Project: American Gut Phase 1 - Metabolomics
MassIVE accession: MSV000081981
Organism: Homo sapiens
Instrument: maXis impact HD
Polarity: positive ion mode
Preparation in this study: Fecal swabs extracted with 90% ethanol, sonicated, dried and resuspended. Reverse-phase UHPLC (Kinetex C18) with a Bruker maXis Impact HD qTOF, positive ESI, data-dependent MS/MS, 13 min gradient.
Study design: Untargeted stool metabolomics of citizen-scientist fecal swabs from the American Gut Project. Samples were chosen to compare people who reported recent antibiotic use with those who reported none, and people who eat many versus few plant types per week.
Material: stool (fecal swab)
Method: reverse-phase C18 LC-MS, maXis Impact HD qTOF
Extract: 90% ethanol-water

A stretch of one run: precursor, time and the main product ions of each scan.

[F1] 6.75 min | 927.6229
927.6237 (100%)  925.4808 (17%)  923.6690 (6%)  924.5058 (3%)  924.6724 (3%)  865.4587 (3%)  89.0607 (2%)  745.4146 (2%)  625.3730 (2%)  923.4877 (2%)

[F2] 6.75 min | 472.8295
133.0850 (100%)  89.0588 (75%)  464.3167 (58%)  464.8152 (46%)  373.2159 (43%)  85.1001 (39%)  373.7166 (36%)  177.1133 (34%)  166.0903 (28%)  188.1022 (26%)

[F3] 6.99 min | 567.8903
567.8926 (100%)  89.0607 (94%)  177.1100 (73%)  559.8804 (61%)  559.3773 (57%)  133.0850 (40%)  461.2642 (35%)  117.0925 (31%)  99.1170 (29%)  188.1023 (27%)

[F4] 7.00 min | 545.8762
89.0586 (100%)  537.3608 (94%)  545.8746 (85%)  133.0871 (74%)  177.1125 (63%)  117.0885 (61%)  537.8681 (33%)  538.3666 (32%)  232.1349 (32%)  188.1030 (29%)

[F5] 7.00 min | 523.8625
89.0599 (100%)  133.0865 (87%)  177.1132 (60%)  515.3499 (57%)  403.2847 (38%)  463.3026 (26%)  144.0791 (21%)  142.0255 (20%)  521.4209 (19%)  417.2356 (18%)

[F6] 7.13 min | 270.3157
270.3174 (100%)  102.1003 (7%)  184.0577 (7%)  228.1842 (5%)  154.1633 (4%)

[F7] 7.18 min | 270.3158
270.3181 (100%)  246.1178 (8%)  83.0880 (7%)  250.2037 (7%)  181.1523 (5%)

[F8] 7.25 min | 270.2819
270.2803 (100%)  228.2355 (32%)  210.2213 (5%)  116.1048 (3%)  128.1083 (3%)  102.0922 (3%)  229.2393 (3%)  235.1199 (3%)  205.1969 (3%)  254.2497 (3%)

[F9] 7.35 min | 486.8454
89.0588 (100%)  133.0854 (77%)  478.3361 (56%)  221.1393 (42%)  373.2137 (33%)  485.3414 (29%)  188.1046 (28%)  475.8512 (25%)  478.8365 (25%)  485.3050 (20%)

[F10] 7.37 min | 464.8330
133.0853 (100%)  89.0606 (85%)  456.3237 (46%)  351.2059 (45%)  155.0975 (30%)  188.1015 (24%)  456.8204 (23%)  124.0798 (21%)  166.0891 (21%)  351.7141 (19%)

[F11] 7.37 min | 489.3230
489.3222 (100%)  133.0848 (16%)  89.0591 (9%)  478.3330 (8%)  166.0879 (7%)  487.3432 (7%)  283.2652 (5%)  478.8286 (5%)  373.2177 (5%)  299.2887 (4%)

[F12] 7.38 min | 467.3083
467.3084 (100%)  133.0876 (11%)  89.0579 (10%)  188.1044 (7%)  351.2093 (7%)  166.0920 (6%)  456.3255 (5%)  456.8211 (5%)  155.0987 (4%)  177.1127 (4%)

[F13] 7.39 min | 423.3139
133.0839 (100%)  89.0587 (91%)  177.1121 (76%)  155.0973 (27%)  124.0788 (22%)  283.2658 (20%)  85.1009 (18%)  90.0631 (17%)  80.0540 (15%)  178.1145 (14%)

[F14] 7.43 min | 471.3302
471.3297 (100%)  469.3219 (4%)  310.2820 (4%)  309.2705 (4%)  135.1141 (3%)  89.0599 (3%)  121.1038 (3%)  163.0863 (3%)  217.9532 (2%)  259.1786 (2%)

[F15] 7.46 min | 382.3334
118.0861 (100%)  382.3305 (35%)  95.0849 (5%)  336.3279 (5%)  337.3307 (4%)  119.0925 (3%)  380.3455 (3%)  121.0841 (3%)  175.0975 (3%)  109.1110 (2%)

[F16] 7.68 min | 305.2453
305.2487 (100%)  133.0999 (52%)  81.0325 (49%)  287.2707 (30%)  288.2773 (22%)  95.0863 (20%)  93.0705 (19%)  107.0826 (18%)  123.0818 (17%)  134.1018 (13%)

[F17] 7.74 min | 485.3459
485.3499 (100%)  483.3280 (48%)  482.3604 (8%)  165.0882 (8%)  191.1775 (7%)  482.3944 (7%)  483.4080 (7%)  89.0591 (5%)  482.2785 (5%)  200.1314 (5%)

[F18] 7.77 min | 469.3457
469.3498 (100%)  466.5364 (26%)  187.0339 (9%)  205.0930 (9%)  466.3217 (8%)  289.2867 (7%)  467.5352 (6%)  467.2915 (5%)  188.0668 (5%)  410.3341 (4%)

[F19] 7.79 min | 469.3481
469.3467 (100%)  187.0374 (20%)  467.2709 (19%)  466.5383 (17%)  411.2138 (11%)  289.2906 (10%)  467.5386 (10%)  466.3207 (7%)  81.0709 (7%)  205.0989 (5%)

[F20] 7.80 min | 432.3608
414.3488 (100%)  151.0754 (38%)  415.3507 (31%)  191.1060 (14%)  150.0669 (8%)  152.0810 (6%)  432.3546 (6%)  416.3541 (4%)  98.9836 (3%)  413.3405 (3%)

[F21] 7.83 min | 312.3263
312.3284 (100%)  281.0526 (7%)  310.3067 (7%)  226.2625 (6%)  89.0587 (5%)  123.0790 (4%)  175.1520 (4%)  281.2175 (4%)  212.1537 (4%)  166.0734 (4%)

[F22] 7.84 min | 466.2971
297.2777 (100%)  405.2962 (37%)  135.1173 (34%)  120.0850 (22%)  446.3064 (22%)  341.2961 (22%)  464.3599 (22%)  81.0710 (19%)  163.1535 (19%)  464.2774 (19%)

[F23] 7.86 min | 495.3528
311.2943 (100%)  133.0868 (35%)  89.0593 (24%)  312.2970 (20%)  177.1130 (14%)  298.2826 (11%)  297.2764 (8%)  87.0424 (7%)  267.2658 (5%)  221.1416 (4%)

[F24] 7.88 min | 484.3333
311.2957 (100%)  89.0610 (26%)  312.2954 (17%)  482.4047 (13%)  188.1094 (10%)  97.1034 (7%)  443.3813 (5%)  133.0856 (4%)  377.2088 (4%)  112.8869 (4%)

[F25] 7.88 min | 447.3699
297.2783 (100%)  298.2823 (28%)  428.3618 (12%)  183.1806 (12%)  445.2375 (10%)  427.3573 (10%)  411.3754 (8%)  95.0866 (7%)  133.0864 (7%)  89.0621 (6%)

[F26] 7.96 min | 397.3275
397.3289 (100%)  143.0855 (10%)  130.0775 (5%)  175.1503 (5%)  154.0769 (5%)  395.3416 (5%)  83.0851 (5%)  95.0835 (5%)  137.1084 (5%)  161.1322 (5%)

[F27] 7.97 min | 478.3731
283.2651 (100%)  284.2685 (24%)  311.2932 (17%)  89.0597 (12%)  98.9838 (11%)  269.0502 (11%)  435.3684 (11%)  212.2441 (10%)  239.1510 (9%)  446.3929 (9%)

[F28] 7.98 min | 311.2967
311.2969 (100%)  129.0879 (3%)  85.1003 (3%)  97.0665 (3%)  223.1068 (3%)  79.0560 (2%)  269.2341 (2%)  309.1316 (2%)  187.1512 (2%)  309.3209 (2%)

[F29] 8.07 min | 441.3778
441.3781 (100%)  311.2911 (28%)  439.4987 (21%)  191.1749 (18%)  151.0934 (14%)  167.1429 (13%)  85.0662 (13%)  135.1197 (12%)  150.1353 (12%)  267.1275 (12%)

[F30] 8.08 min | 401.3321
365.3196 (100%)  283.2612 (54%)  399.3630 (47%)  253.1593 (41%)  135.1189 (38%)  149.1005 (32%)  267.2354 (31%)  121.0676 (30%)  277.2397 (29%)  343.7124 (29%)
